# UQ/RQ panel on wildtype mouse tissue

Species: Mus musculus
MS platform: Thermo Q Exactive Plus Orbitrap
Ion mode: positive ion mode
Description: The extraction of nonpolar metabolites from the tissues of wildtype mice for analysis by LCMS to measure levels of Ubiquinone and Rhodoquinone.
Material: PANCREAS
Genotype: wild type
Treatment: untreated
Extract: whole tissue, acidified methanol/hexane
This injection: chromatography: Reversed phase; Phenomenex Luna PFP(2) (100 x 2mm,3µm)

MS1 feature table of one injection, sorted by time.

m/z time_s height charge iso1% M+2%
933.458 587 2.0e4 - - -
791.999 587 2.0e4 - - -
696.497 587 2.2e4 - - -
786.012 587 1.9e4 - - -
700.527 587 1.8e4 - - -
843.001 587 1.8e4 - - -
719.542 587 4.0e4 - - -
920.484 587 3.4e4 - - -
934.509 587 3.1e4 - - -
870.987 587 2.1e4 - - -
954.464 587 1.9e4 - - -
818.430 587 3.6e4 - - -
782.331 587 3.3e4 - - -
764.294 587 4.3e4 - - -
928.583 587 3.9e4 - - -
814.667 587 3.2e4 1 67 -
798.612 587 3.1e4 - - -
789.017 587 2.1e4 - - -
982.484 587 2.0e4 - - -
926.522 587 4.1e4 - - -
800.515 587 3.9e4 - - -
971.430 587 2.8e4 - - -
721.569 587 2.4e4 - - -
995.436 587 2.1e4 - - -
969.414 587 4.5e4 - - -
864.462 587 4.3e4 - - -
842.662 587 4.1e4 - - -
676.514 587 3.0e4 - - -
962.428 588 3.2e4 - - -
995.418 588 3.0e4 - - -
765.241 588 2.2e4 - - -
607.507 588 2.1e4 - - -
656.571 588 2.0e4 - - -
974.444 588 1.6e4 - - -
782.272 588 3.7e4 - - -
801.016 588 2.7e4 - - -
912.448 588 1.9e4 - - -
717.540 588 1.8e4 - - -
631.558 588 1.7e4 - - -
633.582 588 1.7e4 - - -
